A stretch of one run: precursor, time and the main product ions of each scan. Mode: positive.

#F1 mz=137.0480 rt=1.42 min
53.027 9
97.992 67
98.991 10
101.987 9
102.003 8
105.923 7
105.978 7
106.998 91
107.089 6
107.108 6
107.993 9
109.977 8
114.987 8
116.004 100
117.002 23
117.866 7
121.039 6
124.032 9
125.006 8
133.037 8
134.937 8
134.978 5

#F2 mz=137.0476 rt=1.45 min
90.981 7
97.954 6
97.993 47
98.951 8
102.998 8
106.999 100
107.995 6
109.009 6
109.137 7
110.956 7
110.995 8
116.003 74
117.003 10
123.993 8
124.026 6
125.010 22
126.021 6
127.029 7
128.011 6
131.007 10
134.947 8
134.976 24

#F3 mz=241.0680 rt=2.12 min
133.080 8
134.979 9
135.895 9
136.929 7
138.016 7
141.955 8
149.059 9
154.054 9
162.971 100
164.924 8
165.943 7
177.981 8
180.068 8
180.984 37
181.988 12
193.090 10
195.032 8
198.075 8
198.991 12
206.961 7
207.138 7
214.916 8

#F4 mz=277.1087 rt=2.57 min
109.863 5
121.104 5
150.135 5
165.085 4
179.111 5
195.090 12
195.908 4
196.096 13
197.012 4
197.116 8
215.029 8
226.082 5
232.937 5
234.059 4
237.006 4
249.003 5
249.107 5
251.008 5
259.993 15
260.993 10
261.992 15
275.017 100

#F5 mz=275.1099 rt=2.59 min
104.032 16
142.052 18
150.965 17
162.972 29
167.108 21
194.018 20
195.090 31
195.911 25
196.098 44
197.115 36
205.059 20
212.117 17
215.986 26
216.082 19
228.083 25
237.135 17
248.941 19
252.947 19
259.992 100
261.990 83
264.064 18
273.162 25

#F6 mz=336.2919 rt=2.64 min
143.088 54
170.968 54
174.089 53
179.966 97
184.961 41
193.077 40
197.974 61
201.032 44
233.049 40
244.110 45
257.980 100
258.967 43
262.144 40
274.101 42
277.094 41
283.970 40
295.116 49
297.150 41
301.111 42
315.046 39
334.127 44
334.178 55

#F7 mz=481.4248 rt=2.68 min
136.973 77
149.093 82
161.095 80
163.031 68
177.050 80
179.001 72
187.897 71
197.015 62
233.031 78
277.057 72
299.111 72
308.140 69
319.096 63
321.910 66
352.116 100
382.186 74
402.139 91
403.158 69
438.059 69
462.728 83
463.554 65
478.248 65

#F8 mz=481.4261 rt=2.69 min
163.000 65
171.867 100
182.949 59
204.079 68
246.057 80
247.135 64
267.121 61
272.081 74
283.148 59
287.177 68
300.265 65
324.858 62
360.072 88
371.125 70
377.009 62
380.045 73
382.683 85
419.260 61
427.198 65
434.123 70
449.877 74
461.272 62

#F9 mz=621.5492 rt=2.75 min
262.143 26
276.117 15
290.135 24
304.156 10
305.104 10
306.133 19
306.163 14
308.146 42
309.152 13
319.116 19
320.112 21
320.147 11
321.129 12
322.161 100
323.109 14
323.166 24
324.142 26
325.124 51
336.176 59
337.176 21
338.159 14
345.163 14

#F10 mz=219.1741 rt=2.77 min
98.973 44
112.929 36
120.093 40
129.056 41
138.034 57
149.046 45
155.105 38
157.045 38
160.887 34
161.093 43
163.043 43
163.080 43
175.074 38
178.998 98
179.072 47
181.070 39
189.153 38
197.009 55
198.113 41
202.096 37
213.061 35
217.103 100

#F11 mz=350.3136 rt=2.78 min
118.080 57
119.049 54
160.991 100
163.106 46
171.017 54
182.086 50
188.034 48
207.042 47
216.057 52
216.088 48
224.092 58
236.105 53
239.065 50
241.109 51
270.115 47
275.128 52
281.085 53
307.137 46
330.154 56
336.181 46
348.139 60
348.189 66

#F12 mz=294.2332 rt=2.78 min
98.065 11
101.001 12
105.075 10
119.047 15
149.025 15
160.133 16
167.106 9
168.106 26
177.084 16
201.130 9
202.051 10
203.008 10
217.078 9
219.097 100
227.948 10
233.100 11
233.157 11
237.106 13
264.101 10
277.984 13
292.035 13
292.146 13

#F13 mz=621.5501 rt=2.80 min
248.124 10
262.139 27
276.117 5
290.136 12
294.133 5
304.150 9
304.208 5
305.098 4
306.137 4
307.148 7
308.145 7
319.115 13
320.118 4
320.148 6
322.161 100
323.103 4
323.163 13
324.142 11
325.126 7
336.176 15
350.193 6

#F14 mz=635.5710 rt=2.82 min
248.125 9
262.139 11
290.134 5
305.095 5
305.150 5
306.166 4
307.153 6
318.166 6
319.112 8
320.145 5
321.128 5
322.161 52
323.166 6
324.142 7
336.177 100
337.181 29
338.157 9
339.143 12
350.193 8

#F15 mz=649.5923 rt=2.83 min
318.165 9
319.115 9
320.117 4
320.184 4
322.162 13
335.152 4
336.177 46
337.180 13
338.155 5
339.142 6
350.194 100
351.198 24
352.173 17

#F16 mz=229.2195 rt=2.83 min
121.101 83
131.087 93
135.982 83
139.086 90
149.051 80
152.106 95
155.100 88
158.043 92
163.147 81
165.074 93
178.114 93
185.081 83
187.071 85
189.079 90
197.011 100
197.081 86
200.853 97
203.042 98
206.073 85
209.060 81
210.100 93
217.044 85

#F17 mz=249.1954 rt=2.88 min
79.048 59
90.860 69
105.069 100
110.061 64
115.075 68
145.103 60
155.082 67
161.135 60
162.086 57
179.005 61
184.048 70
184.076 72
192.098 79
193.087 60
195.058 67
196.085 71
203.076 61
206.085 59
217.041 66
227.099 78
231.140 61
247.134 61

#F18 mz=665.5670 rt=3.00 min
255.173 14
285.112 19
311.136 17
313.174 14
329.138 26
339.126 13
350.192 11
357.135 16
365.216 12
372.174 13
373.158 16
373.193 12
374.189 12
375.146 100
375.207 15
376.151 44
376.208 11
377.154 14
377.192 17
380.203 12
393.157 70
394.159 31

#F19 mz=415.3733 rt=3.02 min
157.099 34
159.115 48
201.112 48
219.113 29
240.152 30
285.113 48
299.096 32
311.132 31
313.176 29
314.172 30
329.156 77
330.156 36
337.161 55
339.120 36
357.133 63
358.141 42
375.149 99
393.156 95
413.124 35
413.195 100
413.212 32
413.221 49

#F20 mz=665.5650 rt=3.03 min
121.101 9
167.102 8
213.161 10
267.105 12
271.097 11
285.115 14
289.112 8
313.173 16
314.188 8
329.138 9
357.139 13
373.133 9
373.160 11
373.201 16
375.148 100
375.211 16
376.154 15
377.150 15
377.191 10
379.130 10
393.158 32
394.159 11

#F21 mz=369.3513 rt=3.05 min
69.082 44
142.080 46
144.091 42
149.066 50
149.129 44
152.071 42
154.063 55
159.125 49
168.108 59
195.097 45
241.090 42
243.928 42
244.109 55
252.050 44
289.141 100
304.131 45
308.114 46
313.166 58
321.191 43
349.316 47
367.169 71
367.211 50

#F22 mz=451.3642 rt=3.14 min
135.083 8
137.091 7
143.085 9
155.092 7
171.071 10
201.092 8
210.137 9
218.064 7
253.062 8
274.119 7
285.119 8
329.170 100
330.176 15
331.177 12
331.214 8
375.147 11
378.172 8
422.215 21
423.215 10
436.271 7
449.165 8
449.257 18

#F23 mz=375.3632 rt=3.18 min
139.110 48
156.085 56
163.040 47
167.093 45
172.075 80
179.112 50
187.125 57
197.128 50
209.083 50
209.123 53
210.137 48
222.142 48
231.171 46
235.167 46
236.141 75
265.152 48
313.041 51
314.673 46
347.270 46
356.132 50
372.755 46
373.199 100

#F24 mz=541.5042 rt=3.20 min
156.142 51
177.126 49
195.066 49
199.064 52
211.108 50
250.176 78
273.988 49
308.170 49
313.173 69
348.160 59
379.237 50
396.103 51
416.818 49
433.289 70
447.360 50
456.382 50
480.503 52
498.501 58
500.982 54
507.492 100
508.739 55
510.001 50

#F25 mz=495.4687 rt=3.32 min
109.098 26
149.097 29
178.086 37
191.098 44
193.106 28
197.097 28
200.893 29
206.101 100
224.143 28
225.053 53
226.950 49
227.050 26
228.053 26
242.077 73
287.182 33
302.153 44
333.670 28
373.173 29
412.266 35
414.282 27
459.320 28
492.184 37

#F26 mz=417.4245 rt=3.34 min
143.097 45
193.048 44
193.073 44
195.116 42
209.115 40
214.131 40
230.121 52
271.251 46
274.155 50
278.024 46
282.953 48
286.094 45
289.142 43
320.133 42
321.087 54
343.184 42
353.707 51
388.171 59
406.230 57
410.162 44
415.164 100
415.217 85

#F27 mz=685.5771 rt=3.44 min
181.123 68
189.052 63
191.145 69
249.200 60
261.148 61
267.153 65
293.067 64
308.135 60
309.146 56
335.002 60
358.024 63
362.932 59
374.201 55
384.140 56
402.154 73
405.156 60
446.868 68
495.247 100
508.730 59
613.306 68
620.279 64
683.327 56

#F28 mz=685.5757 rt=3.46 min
93.074 72
155.074 93
165.092 97
207.063 95
221.076 79
226.955 74
233.145 70
243.134 93
295.997 67
321.160 98
343.150 69
375.156 66
387.219 100
389.220 100
445.288 79
467.308 72
495.280 74
543.672 70
547.888 75
568.294 69
619.962 80
683.361 70

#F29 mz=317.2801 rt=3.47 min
111.048 33
139.060 23
149.094 26
162.974 100
185.133 31
187.090 30
215.026 25
231.135 27
238.997 24
239.142 28
240.984 28
249.145 54
250.148 38
267.155 63
268.166 26
269.148 26
285.910 24
298.158 25
299.164 37
299.217 29
315.164 24
315.225 76

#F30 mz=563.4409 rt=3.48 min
129.098 59
133.063 59
190.134 67
245.090 65
274.123 63
282.027 63
282.077 63
321.171 77
330.147 62
409.199 64
418.249 63
419.667 68
477.169 90
483.176 73
492.171 70
506.274 72
524.638 70
528.487 100
529.324 74
542.300 69
560.282 70
561.210 75

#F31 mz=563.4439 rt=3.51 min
109.117 91
237.118 75
250.175 82
258.003 91
298.140 82
350.232 76
387.141 81
396.210 75
402.142 76
431.154 76
435.217 87
456.914 76
477.194 84
477.702 100
483.128 76
484.279 78
486.665 78
534.239 73
545.665 75
560.293 75
561.265 82
561.328 73

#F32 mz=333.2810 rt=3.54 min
91.054 52
98.081 52
109.067 73
145.101 56
165.069 49
173.131 54
179.962 51
189.127 92
215.149 68
216.108 66
231.111 49
243.075 52
244.142 74
260.072 49
271.097 48
281.209 73
287.180 51
295.178 100
319.724 51
325.352 48
331.161 55
331.188 54

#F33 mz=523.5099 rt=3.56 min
101.057 21
189.103 35
190.085 31
191.022 21
193.105 27
206.106 22
207.114 22
217.191 22
225.055 29
226.057 30
227.051 30
233.048 22
251.126 25
272.130 28
331.150 23
395.474 22
412.270 25
413.275 27
459.295 22
462.242 24
520.244 100
521.244 95

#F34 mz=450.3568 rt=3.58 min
108.020 55
139.102 63
177.051 85
195.068 99
215.137 55
227.138 55
253.228 71
277.122 79
313.179 60
321.098 57
332.193 98
341.907 57
347.185 54
374.152 59
407.219 72
408.232 66
418.263 85
422.216 59
424.232 64
446.241 74
447.232 78
448.290 100

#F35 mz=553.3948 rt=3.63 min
166.016 48
235.099 50
272.135 100
282.930 65
289.175 84
304.187 59
308.118 50
313.165 48
319.110 85
356.187 61
367.198 55
385.408 47
409.755 49
418.869 51
433.434 52
441.172 48
464.658 63
467.135 62
467.167 51
511.304 51
533.141 50
551.262 67

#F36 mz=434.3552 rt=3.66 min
110.100 37
181.102 42
195.111 37
207.120 33
209.072 33
213.166 40
223.007 35
231.175 36
233.170 36
239.179 41
275.915 34
278.881 35
288.851 32
291.212 33
332.197 35
335.192 33
344.214 38
355.190 100
373.159 33
377.287 32
378.215 32
399.205 32

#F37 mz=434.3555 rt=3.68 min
128.144 49
188.148 51
209.111 79
215.154 59
251.111 53
255.138 49
262.152 53
343.178 50
352.153 49
354.056 51
355.189 100
360.125 53
369.161 57
376.167 53
379.676 49
402.215 72
404.243 61
415.154 49
419.892 50
431.192 73
431.337 51
432.310 74

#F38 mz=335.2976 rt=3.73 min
101.950 9
148.074 7
179.958 7
194.024 7
197.972 9
211.149 9
213.114 7
213.175 7
225.143 7
236.133 7
252.067 9
254.976 10
255.168 10
256.118 8
256.895 7
259.973 7
265.109 7
267.134 7
301.208 13
308.782 8
333.166 12
333.203 100

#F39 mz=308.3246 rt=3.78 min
145.106 7
148.991 8
154.983 8
159.070 7
187.112 8
199.041 8
218.119 7
230.162 7
238.198 8
248.083 7
256.028 9
257.770 8
259.119 7
269.060 9
278.208 100
279.211 21
282.946 8
285.197 8
291.200 8
302.084 9
302.253 8
306.195 7

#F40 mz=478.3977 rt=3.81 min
147.078 52
148.952 57
158.999 52
161.097 46
187.093 52
223.066 41
226.120 44
229.026 50
256.261 40
273.962 49
281.699 54
285.177 45
320.896 41
339.916 42
376.997 69
378.076 54
415.248 41
448.177 55
458.204 41
464.260 49
475.325 100
476.217 62

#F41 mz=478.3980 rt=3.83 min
96.052 31
134.075 31
178.030 31
202.012 34
217.153 34
234.168 34
250.093 34
250.931 42
288.848 30
314.162 34
339.652 31
355.150 39
406.255 31
412.196 37
420.189 36
424.299 34
439.905 42
440.080 38
444.252 37
462.281 33
476.221 55
476.261 100

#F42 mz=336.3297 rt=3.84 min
101.947 42
129.984 33
161.097 23
161.115 29
171.106 27
179.142 25
180.987 23
189.020 26
208.118 28
213.163 24
238.988 30
256.176 28
260.872 28
278.084 27
279.134 30
283.094 31
290.124 23
296.185 23
297.993 28
315.020 27
317.224 29
334.235 100

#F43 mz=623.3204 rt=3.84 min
99.025 9
129.042 9
164.013 15
182.025 100
183.028 12
185.038 9
200.036 82
201.041 13
228.117 9
265.135 9
270.014 10
341.061 11
383.041 9
400.086 9
406.263 10
411.490 11
424.073 15
426.069 14
426.215 10
470.757 12
596.715 10
608.093 9

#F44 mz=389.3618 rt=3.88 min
114.985 55
180.020 60
187.044 65
219.110 62
232.111 64
257.103 58
274.097 65
278.061 62
311.864 56
314.191 65
322.663 67
323.153 59
324.654 60
326.924 55
328.191 85
349.701 64
350.196 100
352.682 56
356.246 100
363.073 59
381.175 65
381.703 60

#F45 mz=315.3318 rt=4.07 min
98.061 51
113.054 56
116.998 51
119.049 71
156.130 53
158.890 59
162.969 100
167.077 56
175.079 53
208.980 55
235.124 51
239.004 59
249.146 55
256.184 54
257.013 71
257.189 53
279.230 51
282.167 58
285.059 62
286.172 55
295.169 54
312.992 51

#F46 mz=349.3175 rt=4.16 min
109.099 45
116.050 45
127.969 61
139.132 47
147.081 48
163.073 58
171.113 48
191.138 42
220.019 45
222.096 57
230.238 58
243.079 70
274.091 100
281.126 73
285.164 51
287.116 54
288.801 67
310.688 56
317.218 51
322.152 70
339.058 49
347.173 79

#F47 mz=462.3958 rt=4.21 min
184.122 61
205.084 61
211.062 82
235.021 66
278.031 74
280.208 75
314.157 66
327.924 79
329.089 82
346.218 65
369.179 64
377.252 61
377.937 61
386.210 79
394.663 64
403.236 62
409.226 90
431.117 64
433.239 65
434.247 65
442.764 62
460.223 100

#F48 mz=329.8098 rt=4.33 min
121.061 27
135.007 33
137.055 26
138.060 27
138.088 28
140.148 33
161.132 31
189.156 32
190.997 26
203.098 31
218.107 29
245.105 26
253.031 32
274.109 32
274.890 30
276.126 27
277.180 100
286.158 29
296.222 30
297.041 31
303.150 32
328.286 31

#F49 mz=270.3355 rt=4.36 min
97.107 8
100.079 8
107.044 8
133.122 7
165.010 8
165.153 7
168.143 10
182.151 13
189.161 8
189.222 7
202.996 9
205.108 8
207.169 15
207.197 9
214.134 8
226.107 8
233.093 10
237.182 8
238.215 100
238.861 10
239.223 20
257.115 8

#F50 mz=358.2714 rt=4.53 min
91.981 14
122.070 40
137.056 24
140.146 14
186.031 100
187.037 17
194.117 14
196.107 19
220.934 33
224.122 18
226.949 16
236.037 22
243.070 16
244.079 31
262.080 14
263.000 17
290.056 14
294.205 15
295.155 14
319.065 17
321.094 14
342.204 16

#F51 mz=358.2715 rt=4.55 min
122.069 21
135.060 12
137.057 20
139.140 13
186.032 100
188.033 12
196.111 23
218.124 13
220.932 19
243.069 30
244.081 38
244.112 12
260.071 14
263.138 12
276.146 12
278.090 13
288.923 13
315.173 17
318.170 12
328.136 21
334.040 17
338.258 12

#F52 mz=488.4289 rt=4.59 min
105.077 60
164.105 91
166.083 58
173.058 57
192.100 95
193.098 64
208.115 58
210.106 100
230.059 57
232.101 57
283.077 58
289.237 60
292.212 57
313.270 57
326.876 57
344.982 62
387.188 60
393.845 57
412.251 65
420.658 68
434.333 60
443.199 79

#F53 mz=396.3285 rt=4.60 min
95.048 34
156.136 94
176.993 70
188.011 32
222.178 35
231.992 35
234.048 34
238.047 32
258.924 34
299.375 38
301.234 38
317.179 45
319.197 36
323.134 36
325.916 32
334.143 100
359.200 33
362.242 31
377.232 32
394.283 34
394.294 32
394.335 61

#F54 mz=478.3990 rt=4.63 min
133.081 61
245.080 48
273.056 53
279.186 53
286.114 48
291.199 55
329.692 52
348.256 49
369.232 48
384.931 60
393.185 49
398.078 85
415.117 54
422.128 51
424.194 57
435.843 68
440.734 51
448.753 50
450.248 92
476.213 100
476.252 76
476.292 100

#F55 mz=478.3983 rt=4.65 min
116.011 63
134.060 61
135.041 62
233.902 62
264.237 65
273.066 62
289.111 65
297.099 62
360.909 67
364.798 78
365.920 65
368.093 62
372.866 62
417.890 63
420.241 72
423.163 63
426.016 70
428.212 63
432.243 100
450.241 73
461.266 63
476.219 82

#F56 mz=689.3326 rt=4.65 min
128.945 10
151.072 10
204.008 21
222.019 10
264.028 93
266.025 11
321.066 16
410.078 55
411.078 16
412.076 45
452.090 35
452.170 10
477.893 11
486.935 10
607.127 12
609.103 11
622.738 10
651.120 42
652.120 14
653.118 29
655.117 13
687.097 100

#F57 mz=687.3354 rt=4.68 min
226.951 13
264.029 75
265.031 9
321.890 8
333.085 8
366.094 14
408.099 19
410.078 77
411.080 23
412.076 32
413.082 12
425.275 11
452.087 25
597.598 8
599.789 9
607.130 11
609.113 14
629.001 9
651.126 100
652.128 35
653.120 32
654.114 17

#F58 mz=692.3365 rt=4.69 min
100.077 7
204.008 9
264.028 20
271.122 6
329.695 7
410.078 9
411.085 12
412.071 20
413.080 11
452.100 7
454.083 12
511.151 7
547.116 7
608.976 7
609.135 10
610.118 7
651.114 13
653.115 31
654.117 10
655.128 14
689.094 100
690.092 49

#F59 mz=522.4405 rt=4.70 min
148.071 57
166.083 54
167.028 50
195.172 53
196.024 56
208.020 56
209.014 53
278.213 56
288.110 58
300.909 53
373.269 50
401.735 63
415.308 68
424.651 57
446.964 56
453.687 50
462.245 83
462.991 51
465.233 100
519.237 64
520.189 51
520.239 79

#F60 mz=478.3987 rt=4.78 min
408.234 5
446.289 4
476.253 100
476.346 6

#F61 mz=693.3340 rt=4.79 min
264.029 31
266.021 13
355.036 8
410.081 11
411.084 11
412.076 47
413.081 28
455.092 9
594.098 6
608.131 12
609.133 13
611.127 9
616.232 7
628.446 7
652.122 22
653.119 25
654.123 22
655.124 17
656.135 8
689.093 18
690.097 85
691.093 100

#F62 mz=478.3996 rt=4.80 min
408.225 12
424.216 6
446.291 6
475.225 8
475.723 13
476.252 100
476.720 10

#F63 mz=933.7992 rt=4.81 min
476.252 8
478.234 100
479.236 24
480.231 28
481.232 7

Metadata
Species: Cyanobacteria
Acquired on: maXis
Preparation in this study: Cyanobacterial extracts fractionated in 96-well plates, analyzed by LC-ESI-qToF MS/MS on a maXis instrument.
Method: LC-ESI-qToF MS/MS, maXis
Study: Cyanobacteria
MassIVE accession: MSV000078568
